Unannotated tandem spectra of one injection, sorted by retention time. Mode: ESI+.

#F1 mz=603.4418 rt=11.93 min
#m/z (Th), INTENSITY
225.159, 0.94
603.442, 100.00

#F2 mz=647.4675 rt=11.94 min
#m/z (Th), INTENSITY
527.387, 1.08
535.293, 1.57
591.362, 1.32
592.363, 0.52
647.464, 100.00

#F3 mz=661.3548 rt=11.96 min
#m/z (Th), INTENSITY
541.408, 3.03
542.409, 0.63
661.354, 100.00

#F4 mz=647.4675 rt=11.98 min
#m/z (Th), INTENSITY
527.386, 0.63
647.461, 100.00

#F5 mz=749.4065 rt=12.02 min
#m/z (Th), INTENSITY
51.959, 0.67
98.973, 0.70
275.970, 0.70
355.227, 0.85
378.289, 0.70
385.175, 2.22
386.181, 1.96
387.182, 0.73
419.424, 0.89
434.495, 0.69
452.316, 0.71
457.941, 0.66
629.455, 1.53
749.406, 100.00

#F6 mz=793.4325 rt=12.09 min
#m/z (Th), INTENSITY
60.899, 1.59
89.894, 1.57
159.196, 1.56
267.942, 1.74
323.747, 1.87
325.747, 1.59
341.267, 2.85
385.293, 1.98
514.870, 1.82
602.723, 2.00
752.161, 1.78
793.422, 100.00

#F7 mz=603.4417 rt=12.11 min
#m/z (Th), INTENSITY
98.096, 1.24
225.159, 2.34
483.363, 0.75
603.443, 100.00

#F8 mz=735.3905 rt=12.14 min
#m/z (Th), INTENSITY
77.055, 1.12
91.058, 1.25
115.846, 1.46
130.093, 1.09
191.151, 1.09
234.966, 1.12
235.768, 1.24
341.002, 1.38
372.801, 1.23
384.854, 1.16
443.917, 1.21
492.236, 1.15
615.434, 3.19
735.381, 100.00

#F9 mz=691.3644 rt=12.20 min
#m/z (Th), INTENSITY
99.027, 0.97
123.116, 1.11
148.112, 1.00
199.056, 1.34
291.116, 0.98
295.085, 1.84
341.264, 1.22
552.072, 1.07
571.413, 4.36
572.420, 1.77
579.227, 1.12
645.688, 1.16
691.357, 100.00

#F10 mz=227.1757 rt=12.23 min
#m/z (Th), INTENSITY
100.111, 65.19
209.164, 41.89
227.174, 100.00

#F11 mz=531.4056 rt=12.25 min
#m/z (Th), INTENSITY
105.000, 100.00

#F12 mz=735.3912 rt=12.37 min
#m/z (Th), INTENSITY
110.872, 1.28
142.924, 1.25
212.191, 1.22
297.238, 1.42
341.266, 2.31
349.341, 1.34
352.411, 1.41
359.169, 1.24
361.274, 1.29
415.953, 1.22
496.484, 1.17
550.954, 1.23
717.966, 1.48
735.381, 100.00

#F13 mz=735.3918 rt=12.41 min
#m/z (Th), INTENSITY
112.052, 1.20
162.143, 1.21
322.330, 1.26
355.280, 2.53
371.445, 1.19
385.294, 1.89
569.964, 1.16
615.441, 2.34
735.382, 100.00

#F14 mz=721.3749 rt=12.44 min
#m/z (Th), INTENSITY
114.999, 1.70
140.830, 2.19
158.813, 1.63
173.986, 1.62
311.255, 1.56
332.835, 1.58
341.266, 2.94
345.831, 2.23
355.284, 2.73
367.084, 1.60
397.274, 1.70
447.821, 1.58
601.422, 2.44
721.368, 100.00

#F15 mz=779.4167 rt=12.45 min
#m/z (Th), INTENSITY
70.975, 64.38
79.028, 69.53
95.011, 63.85
197.132, 82.70
234.023, 67.20
276.739, 89.01
289.712, 69.90
344.124, 74.42
350.336, 64.49
467.027, 69.06
509.447, 68.15
563.865, 81.74
689.069, 100.00
712.933, 68.63

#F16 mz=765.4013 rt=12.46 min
#m/z (Th), INTENSITY
119.144, 25.67
142.176, 24.67
154.991, 72.14
169.159, 24.78
200.931, 38.00
256.938, 55.47
262.876, 27.84
280.897, 100.00
341.263, 49.49
375.063, 27.32
385.290, 26.97
492.945, 26.26
600.707, 24.16
655.581, 28.87

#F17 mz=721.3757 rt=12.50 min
#m/z (Th), INTENSITY
101.133, 53.01
152.139, 52.67
194.829, 66.17
197.078, 52.31
245.113, 57.36
341.264, 100.00
353.801, 56.53
380.433, 63.06
391.938, 55.39
397.274, 60.21
503.519, 62.38
545.077, 62.90
601.421, 57.20
607.261, 67.82

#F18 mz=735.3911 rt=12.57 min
#m/z (Th), INTENSITY
64.034, 67.92
116.159, 59.94
163.844, 62.20
237.911, 70.59
392.310, 68.97
413.297, 69.44
480.686, 72.68
490.542, 66.97
604.336, 74.78
615.436, 100.00
630.404, 62.04
638.496, 68.53

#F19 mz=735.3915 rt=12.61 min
#m/z (Th), INTENSITY
70.952, 49.92
83.916, 48.93
115.115, 53.84
143.009, 50.21
150.857, 50.05
152.161, 49.38
172.116, 50.97
318.962, 50.35
368.784, 50.19
415.290, 48.76
502.606, 52.07
539.621, 56.64
615.436, 100.00
641.422, 53.39

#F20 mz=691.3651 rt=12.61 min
#m/z (Th), INTENSITY
62.001, 2.36
63.005, 1.36
119.919, 1.31
153.103, 1.37
208.116, 1.47
271.761, 1.49
283.263, 1.63
314.340, 1.44
320.113, 1.57
337.208, 1.52
341.263, 1.58
414.494, 1.56
571.414, 4.06
691.359, 100.00

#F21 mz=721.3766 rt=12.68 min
#m/z (Th), INTENSITY
52.996, 22.61
74.941, 26.09
79.099, 24.88
146.972, 27.51
147.962, 27.16
173.854, 26.49
297.276, 100.00
313.233, 30.11
397.272, 80.36
535.428, 29.02
601.412, 30.64
658.920, 29.16
672.824, 29.29

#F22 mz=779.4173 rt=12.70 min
#m/z (Th), INTENSITY
135.116, 90.68
204.001, 83.74
222.831, 90.26
262.141, 86.90
311.971, 91.97
322.010, 91.04
322.837, 89.02
324.124, 86.79
341.265, 100.00
451.432, 89.44
467.731, 96.37
507.524, 84.21
559.967, 94.67
604.293, 87.11

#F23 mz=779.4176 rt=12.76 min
#m/z (Th), INTENSITY
62.027, 64.92
86.010, 67.71
91.858, 77.37
116.882, 62.62
297.132, 77.79
304.374, 65.34
355.280, 100.00
381.305, 73.66
401.290, 72.15
476.496, 60.28
694.876, 68.60
700.359, 65.68

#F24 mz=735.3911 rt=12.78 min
#m/z (Th), INTENSITY
102.021, 1.94
114.054, 1.79
129.151, 1.78
206.969, 2.03
211.782, 1.88
341.266, 4.79
355.284, 1.87
360.915, 1.84
364.268, 2.01
571.450, 2.02
578.098, 2.00
615.439, 2.33
644.509, 2.00
735.382, 100.00

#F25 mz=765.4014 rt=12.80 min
#m/z (Th), INTENSITY
77.900, 3.33
110.912, 3.00
146.831, 3.36
148.075, 3.36
154.992, 5.45
173.821, 3.03
200.931, 5.05
265.925, 3.05
280.898, 8.40
341.265, 8.11
355.281, 6.13
519.763, 3.56
741.544, 3.13
765.390, 100.00

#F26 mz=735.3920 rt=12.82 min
#m/z (Th), INTENSITY
62.031, 1.92
67.966, 1.95
83.070, 1.98
152.848, 2.26
182.842, 2.39
285.963, 2.11
341.266, 3.51
355.280, 2.28
387.139, 2.41
519.966, 2.02
548.154, 2.12
583.241, 2.10
615.440, 2.71
735.381, 100.00

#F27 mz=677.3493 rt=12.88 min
#m/z (Th), INTENSITY
51.000, 2.14
188.004, 2.28
218.971, 3.23
259.706, 2.40
312.849, 2.38
340.736, 2.44
341.267, 2.99
435.280, 51.28
557.397, 3.78
659.491, 2.79
677.357, 100.00

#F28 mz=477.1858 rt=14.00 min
#m/z (Th), INTENSITY
395.130, 4.94
411.127, 14.82
413.143, 6.01
431.153, 46.90
434.145, 4.51
436.155, 6.07
449.164, 100.00
454.169, 30.91
472.180, 21.95
477.185, 8.58

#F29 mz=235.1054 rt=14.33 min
#m/z (Th), INTENSITY
111.053, 18.26
131.974, 3.48
151.038, 47.19
175.111, 2.03
217.122, 1.93
217.159, 2.06
235.106, 100.00

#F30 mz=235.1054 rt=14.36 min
#m/z (Th), INTENSITY
111.053, 17.98
131.974, 2.73
151.038, 46.24
217.122, 2.46
217.158, 2.00
235.106, 100.00

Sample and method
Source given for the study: environmental samples
Instrument: LTQ Orbitrap Elite
Material: sea spray aerosol on filter
Data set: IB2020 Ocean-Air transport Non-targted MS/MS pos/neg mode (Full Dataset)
